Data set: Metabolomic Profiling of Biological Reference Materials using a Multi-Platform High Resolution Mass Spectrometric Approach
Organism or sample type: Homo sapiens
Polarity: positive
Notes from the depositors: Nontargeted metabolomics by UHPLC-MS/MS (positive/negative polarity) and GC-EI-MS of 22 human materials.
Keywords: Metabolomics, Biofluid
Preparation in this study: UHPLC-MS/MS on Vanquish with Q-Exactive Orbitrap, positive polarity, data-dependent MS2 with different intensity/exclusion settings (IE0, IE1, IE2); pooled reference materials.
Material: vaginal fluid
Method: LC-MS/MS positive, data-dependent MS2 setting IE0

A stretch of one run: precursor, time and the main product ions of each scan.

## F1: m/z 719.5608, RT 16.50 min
60.081: 1
79.946: 2
79.951: 6
86.096: 3
104.107: 2
184.049: 1
184.073: 76
185.077: 1
280.264: 2
335.219: 22
367.337: 1
536.503: 2
660.496: 6
719.559: 100

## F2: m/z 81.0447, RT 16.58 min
53.039: 5
54.034: 100
60.891: 4
79.054: 17
81.045: 61

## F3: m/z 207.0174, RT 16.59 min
115.964: 100
116.972: 3
133.975: 44
138.980: 3
142.975: 3
155.994: 1
156.991: 7
158.011: 2
165.991: 15
184.002: 37

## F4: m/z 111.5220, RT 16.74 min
57.935: 3
70.065: 5
70.991: 1
78.999: 4
79.996: 3
88.004: 84
89.002: 67
94.065: 1
95.060: 2
97.010: 100
98.007: 85
106.015: 11
107.012: 12
109.028: 6

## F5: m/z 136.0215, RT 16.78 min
55.905: 1
60.981: 1
63.061: 1
68.049: 2
69.046: 1
91.054: 2
95.061: 2
128.893: 1
136.022: 100

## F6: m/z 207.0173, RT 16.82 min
74.937: 1
98.961: 1
115.964: 100
116.972: 2
124.965: 1
125.972: 2
133.975: 45
138.980: 1
142.975: 3
156.990: 6
158.011: 3
165.991: 14
184.002: 35
207.017: 1

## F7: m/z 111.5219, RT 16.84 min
57.935: 3
59.931: 2
70.065: 6
78.999: 2
79.996: 2
84.081: 2
88.004: 86
89.002: 60
95.060: 2
97.010: 100
98.007: 77
106.015: 11
107.013: 12
109.028: 5

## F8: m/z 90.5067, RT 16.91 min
54.651: 7
57.935: 44
60.257: 6
72.081: 8
88.004: 100

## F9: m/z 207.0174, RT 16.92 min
74.937: 1
98.961: 1
115.964: 100
116.972: 3
124.965: 1
133.975: 47
138.980: 2
142.975: 3
155.996: 2
156.991: 7
158.011: 4
165.991: 15
184.002: 36
207.018: 1

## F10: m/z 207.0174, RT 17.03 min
74.938: 1
92.082: 2
115.964: 100
116.972: 3
124.964: 1
125.972: 1
133.975: 51
138.980: 3
142.975: 2
156.991: 7
158.011: 3
165.991: 13
184.001: 39
207.018: 2

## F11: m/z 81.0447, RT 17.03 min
53.039: 2
54.034: 100
79.054: 6
81.045: 38

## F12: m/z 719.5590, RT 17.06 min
79.946: 2
79.951: 5
86.096: 3
104.107: 1
184.073: 54
185.076: 1
280.262: 1
285.086: 1
288.887: 1
328.213: 1
335.219: 22
367.340: 1
660.499: 4
719.558: 100

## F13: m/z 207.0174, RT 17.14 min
115.964: 100
116.972: 2
124.964: 1
133.975: 46
138.980: 2
142.975: 2
147.116: 1
156.991: 5
158.011: 3
165.991: 13
184.002: 40
207.017: 1

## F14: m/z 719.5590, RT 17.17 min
79.951: 5
86.096: 3
92.080: 1
104.107: 1
162.956: 1
184.073: 51
280.263: 1
307.927: 1
335.219: 24
365.442: 1
367.336: 1
536.503: 1
660.497: 3
719.558: 100

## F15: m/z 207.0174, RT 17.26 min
74.937: 1
115.964: 100
133.975: 46
138.980: 2
142.975: 2
156.991: 5
158.011: 3
165.991: 13
184.002: 34
184.074: 1
207.016: 1

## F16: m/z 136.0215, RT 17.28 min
52.003: 1
64.916: 1
114.081: 2
136.022: 100

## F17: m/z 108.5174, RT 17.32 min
68.050: 21
82.065: 30
86.006: 100
95.011: 30

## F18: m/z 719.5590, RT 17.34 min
58.996: 1
74.915: 1
79.951: 5
86.096: 2
184.049: 1
184.073: 46
204.034: 1
272.802: 1
335.219: 22
536.501: 1
647.475: 1
660.497: 3
719.558: 100

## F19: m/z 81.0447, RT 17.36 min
54.034: 100
79.054: 15
81.045: 50

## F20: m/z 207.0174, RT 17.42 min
74.938: 2
115.964: 100
133.975: 47
142.975: 2
156.991: 6
158.011: 5
165.992: 11
184.002: 37

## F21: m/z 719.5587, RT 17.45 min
79.951: 5
86.097: 2
104.107: 2
184.073: 42
212.023: 1
280.264: 2
317.358: 1
335.219: 24
335.258: 1
470.223: 1
563.718: 1
647.485: 4
660.493: 4
719.558: 100

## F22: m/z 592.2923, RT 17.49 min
60.081: 2
86.096: 5
104.107: 37
110.018: 1
125.000: 1
184.073: 100
258.110: 2
336.247: 2
409.226: 1
574.281: 4
592.294: 19

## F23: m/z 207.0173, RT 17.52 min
74.938: 2
115.964: 100
116.972: 2
133.975: 44
138.980: 1
142.975: 3
156.991: 7
158.011: 3
165.991: 11
184.001: 36
207.017: 2

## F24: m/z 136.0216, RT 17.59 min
82.955: 1
136.022: 100

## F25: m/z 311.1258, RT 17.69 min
142.939: 77
311.126: 100

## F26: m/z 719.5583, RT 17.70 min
79.946: 1
79.951: 5
86.096: 2
104.107: 1
149.047: 1
160.105: 1
184.073: 38
321.241: 1
335.219: 22
484.965: 1
507.531: 1
647.482: 7
660.496: 3
719.558: 100

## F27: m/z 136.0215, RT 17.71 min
52.135: 1
59.744: 1
71.612: 1
72.206: 1
113.666: 1
136.022: 100

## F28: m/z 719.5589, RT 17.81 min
79.951: 5
86.096: 1
92.076: 1
92.082: 2
132.010: 1
136.005: 1
184.073: 30
316.359: 1
335.219: 25
377.263: 1
647.483: 11
660.493: 2
683.463: 3
719.557: 100

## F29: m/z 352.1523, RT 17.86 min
142.939: 32
311.126: 100
324.326: 29
329.136: 1

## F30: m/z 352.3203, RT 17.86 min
142.939: 35
311.126: 100
324.326: 37
329.137: 2

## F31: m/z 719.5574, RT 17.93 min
79.951: 5
86.096: 1
113.062: 1
138.939: 1
176.222: 1
184.073: 18
317.205: 1
335.219: 24
558.064: 1
643.449: 1
647.485: 7
660.495: 1
683.463: 2
719.557: 100

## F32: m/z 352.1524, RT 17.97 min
142.939: 33
311.126: 100
324.326: 29
329.137: 1

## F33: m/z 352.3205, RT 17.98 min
142.939: 32
311.126: 100
324.326: 32
329.135: 1

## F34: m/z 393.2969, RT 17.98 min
142.939: 16
311.126: 100
324.326: 3
329.137: 1
393.297: 25

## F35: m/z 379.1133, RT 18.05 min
57.070: 3
67.055: 1
81.070: 2
86.096: 2
90.977: 2
95.086: 2
142.939: 16
177.020: 2
184.073: 18
194.136: 1
214.846: 1
311.126: 100
329.137: 3
347.875: 1

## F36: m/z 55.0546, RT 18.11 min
51.023: 1
53.003: 18
53.039: 37
55.055: 100

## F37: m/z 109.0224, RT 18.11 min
67.054: 6
67.935: 14
70.942: 3
71.940: 3
74.998: 5
77.001: 5
81.070: 1
84.003: 3
86.006: 100
87.004: 1
88.952: 3
95.012: 21
98.014: 1
107.030: 2

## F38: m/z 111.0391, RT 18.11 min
57.935: 3
69.070: 1
69.934: 1
72.937: 2
78.998: 1
87.004: 15
88.004: 70
90.948: 2
96.009: 5
97.010: 100
103.010: 1
106.015: 16
109.028: 3

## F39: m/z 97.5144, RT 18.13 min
55.055: 2
55.935: 23
56.050: 1
56.943: 74
56.965: 100
70.065: 3
72.937: 100
74.953: 1
74.976: 2
86.006: 6
90.948: 46

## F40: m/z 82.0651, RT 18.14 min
53.002: 4
55.037: 2
56.965: 100
58.961: 2
58.996: 1
58.998: 7
62.024: 1
67.042: 1
71.029: 39
74.976: 2
77.008: 6
80.034: 21
80.058: 3
82.065: 7

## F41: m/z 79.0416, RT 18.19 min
50.016: 1
51.023: 2
52.031: 9
53.003: 45
53.998: 1
54.010: 1
55.018: 16
56.965: 14
64.018: 1
67.510: 3
71.013: 3
72.937: 1
76.515: 3
79.042: 100

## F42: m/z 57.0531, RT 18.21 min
53.003: 1
57.053: 100

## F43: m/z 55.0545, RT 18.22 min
51.023: 2
53.003: 16
53.039: 36
55.055: 100

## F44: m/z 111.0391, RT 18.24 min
55.055: 1
57.935: 3
69.934: 2
71.929: 1
72.937: 2
77.013: 2
78.999: 3
83.049: 2
87.004: 17
88.004: 83
96.010: 3
97.010: 100
106.015: 12
109.028: 5

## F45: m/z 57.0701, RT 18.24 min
53.003: 100

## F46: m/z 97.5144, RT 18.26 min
55.055: 1
55.935: 23
56.943: 64
56.965: 100
70.065: 2
72.937: 86
74.953: 2
74.975: 1
86.006: 5
90.948: 41
95.012: 1

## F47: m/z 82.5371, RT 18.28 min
53.003: 3
53.039: 2
55.055: 24
56.965: 11
58.998: 11
59.972: 3
60.022: 4
62.024: 6
69.027: 3
71.029: 100
77.008: 12
80.034: 38
80.058: 3

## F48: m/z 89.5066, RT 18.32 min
55.935: 7
71.929: 8
72.045: 1
72.081: 8
72.937: 42
73.938: 1
77.999: 3
87.004: 100

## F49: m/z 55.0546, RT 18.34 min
51.023: 2
53.003: 15
53.039: 32
55.055: 100

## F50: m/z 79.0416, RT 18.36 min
51.023: 1
52.031: 8
53.003: 49
53.998: 2
54.010: 1
55.018: 14
56.965: 24
58.505: 1
64.018: 2
67.510: 6
71.013: 2
72.937: 1
76.515: 6
79.042: 100

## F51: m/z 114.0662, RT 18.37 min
71.029: 1
72.937: 100
73.047: 1
90.948: 37
91.057: 3
108.958: 5
114.066: 7

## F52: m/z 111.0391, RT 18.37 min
55.055: 2
57.935: 3
69.934: 3
77.013: 2
78.999: 3
83.060: 2
87.004: 13
88.004: 82
90.948: 1
96.010: 3
97.010: 100
102.956: 1
106.015: 12
109.028: 3

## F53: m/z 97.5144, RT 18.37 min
55.935: 18
56.943: 48
56.965: 100
69.034: 1
70.065: 1
72.937: 65
74.976: 2
86.006: 5
90.948: 29

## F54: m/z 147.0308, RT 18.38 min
55.935: 6
64.927: 5
70.958: 1
88.968: 6
97.008: 3
105.954: 2
106.004: 1
106.979: 1
122.019: 5
123.964: 31
124.015: 100
128.951: 30
142.026: 16
147.031: 5

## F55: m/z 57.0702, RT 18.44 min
53.003: 100

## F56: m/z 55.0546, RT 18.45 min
51.023: 2
53.003: 14
53.014: 2
53.039: 38
55.055: 100

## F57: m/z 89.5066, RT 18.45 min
55.935: 10
68.952: 2
68.993: 1
71.068: 2
71.929: 9
72.045: 2
72.081: 11
72.937: 43
73.938: 1
74.998: 1
77.999: 4
87.004: 100

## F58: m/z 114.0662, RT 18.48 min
72.937: 100
73.047: 1
90.948: 37
91.057: 4
108.958: 6
114.066: 8

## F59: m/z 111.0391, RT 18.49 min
55.055: 3
57.935: 2
69.934: 3
70.942: 2
71.929: 3
78.999: 3
83.049: 3
83.060: 2
87.004: 14
88.004: 80
96.009: 3
97.010: 100
106.015: 13
109.028: 7

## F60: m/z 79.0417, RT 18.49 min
50.015: 1
51.023: 2
52.031: 9
53.003: 49
53.039: 2
53.998: 2
54.010: 2
55.018: 16
56.965: 35
57.935: 2
67.510: 10
71.013: 2
76.515: 7
79.042: 100

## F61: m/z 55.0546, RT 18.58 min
51.023: 2
53.003: 16
53.039: 36
55.055: 100

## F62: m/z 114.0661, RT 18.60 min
72.937: 100
73.047: 1
90.948: 39
91.057: 4
108.958: 6
114.066: 8

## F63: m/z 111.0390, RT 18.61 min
51.940: 3
55.055: 5
56.965: 3
65.039: 2
69.934: 6
78.999: 4
83.049: 3
83.060: 4
87.004: 8
88.004: 79
96.009: 4
97.010: 100
106.015: 13
109.028: 7

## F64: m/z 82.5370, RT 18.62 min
53.003: 3
55.055: 16
56.050: 2
56.965: 5
58.998: 10
59.049: 1
59.999: 4
60.022: 7
69.027: 4
71.029: 100
77.008: 11
78.009: 2
80.034: 42
80.057: 2

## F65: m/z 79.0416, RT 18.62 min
50.015: 2
52.031: 10
53.003: 51
53.039: 1
53.998: 2
54.010: 2
55.018: 18
56.965: 47
57.935: 1
64.018: 1
67.510: 12
71.013: 2
76.515: 14
79.042: 100

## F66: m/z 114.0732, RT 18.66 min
72.937: 100
73.047: 1
90.948: 39
91.057: 4
108.958: 7

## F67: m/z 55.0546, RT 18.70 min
50.034: 1
51.023: 2
53.003: 17
53.039: 38
55.055: 100

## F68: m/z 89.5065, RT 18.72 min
55.935: 10
60.958: 2
70.065: 3
70.942: 2
70.958: 3
71.069: 7
71.929: 30
72.044: 4
72.081: 31
72.937: 56
73.945: 2
74.998: 2
77.999: 6
87.004: 100

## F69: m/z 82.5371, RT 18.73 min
53.003: 3
55.055: 22
56.050: 2
56.965: 2
58.998: 13
59.999: 2
60.022: 4
62.024: 2
69.027: 3
71.029: 100
77.008: 12
78.009: 2
80.034: 39
80.057: 3

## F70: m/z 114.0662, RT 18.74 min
72.937: 100
73.047: 2
90.948: 42
91.057: 4
108.958: 7
114.066: 9

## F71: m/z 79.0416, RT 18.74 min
51.023: 2
52.031: 7
53.003: 45
53.039: 1
53.998: 2
54.010: 1
55.018: 16
56.965: 54
58.505: 3
64.018: 1
67.510: 12
71.013: 2
76.515: 12
79.042: 100

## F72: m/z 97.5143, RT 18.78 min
55.055: 1
55.935: 30
56.943: 56
56.965: 100
69.034: 1
70.065: 3
72.937: 78
74.953: 1
74.975: 2
86.006: 4
90.948: 36

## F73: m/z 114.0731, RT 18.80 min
55.935: 1
72.081: 1
72.937: 100
73.047: 1
86.071: 1
90.948: 44
91.057: 5
108.958: 8

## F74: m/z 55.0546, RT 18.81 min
51.023: 2
53.003: 13
53.039: 31
55.055: 100

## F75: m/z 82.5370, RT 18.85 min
53.003: 4
55.055: 26
56.050: 3
58.998: 14
59.999: 3
60.022: 7
71.029: 100
74.997: 2
77.008: 9
78.009: 3
80.034: 48
80.058: 4

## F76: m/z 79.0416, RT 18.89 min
51.023: 1
52.031: 9
53.003: 48
53.039: 2
53.998: 2
54.010: 2
55.018: 16
56.965: 68
64.018: 1
67.510: 18
71.013: 3
76.515: 19
77.013: 3
79.042: 100

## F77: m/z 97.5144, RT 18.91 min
55.935: 35
56.943: 64
56.965: 91
69.034: 2
70.065: 5
72.937: 100
74.953: 1
74.975: 2
86.006: 5
90.948: 42

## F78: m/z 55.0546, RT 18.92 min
51.023: 1
53.003: 17
53.039: 39
55.055: 100

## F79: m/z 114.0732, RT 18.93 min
72.081: 1
72.937: 100
73.047: 2
86.071: 1
90.948: 48
91.057: 6
108.958: 8

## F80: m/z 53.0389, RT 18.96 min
50.015: 2
51.023: 7
53.039: 100

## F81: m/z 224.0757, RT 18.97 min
116.966: 31
139.982: 38
141.181: 3
142.982: 15
156.997: 88
159.013: 18
182.029: 12
183.013: 5
185.029: 7
197.028: 30
199.045: 100
200.972: 13
201.060: 40
224.076: 10

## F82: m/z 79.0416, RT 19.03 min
51.023: 2
52.031: 9
53.003: 47
53.039: 3
53.998: 2
54.010: 3
55.018: 17
56.965: 79
58.505: 3
61.040: 2
67.510: 20
71.013: 2
76.515: 21
79.042: 100

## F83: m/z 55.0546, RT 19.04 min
51.023: 2
53.003: 16
53.039: 36
55.055: 100

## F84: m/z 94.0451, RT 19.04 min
53.039: 25
71.029: 100
80.034: 35
92.053: 7

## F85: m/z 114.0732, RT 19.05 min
71.029: 1
72.081: 2
72.937: 100
73.047: 3
86.071: 2
90.948: 48
91.057: 8
108.958: 9

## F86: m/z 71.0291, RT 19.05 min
50.183: 4
50.516: 6
53.039: 4
55.935: 27
56.422: 4
56.965: 6
58.998: 22
59.521: 100
60.022: 5
61.173: 4
63.952: 4
68.526: 61
69.027: 5
71.029: 72

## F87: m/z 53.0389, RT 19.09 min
50.015: 2
51.023: 9
53.039: 100

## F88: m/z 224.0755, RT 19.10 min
50.912: 3
76.906: 3
116.966: 35
135.019: 4
139.982: 52
142.982: 21
156.997: 92
159.013: 23
182.029: 13
185.030: 6
197.029: 41
199.044: 100
200.972: 10
201.060: 50

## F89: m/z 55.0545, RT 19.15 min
51.023: 1
53.003: 17
53.039: 38
55.055: 100

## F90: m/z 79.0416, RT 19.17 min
50.015: 2
51.023: 3
52.031: 9
53.003: 45
53.039: 4
55.018: 14
56.965: 91
58.505: 3
61.040: 3
64.018: 2
67.510: 19
76.515: 21
77.013: 2
79.042: 100

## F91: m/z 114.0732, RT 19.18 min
55.935: 1
72.081: 2
72.937: 100
73.047: 3
86.071: 2
90.948: 53
91.057: 10
108.958: 11
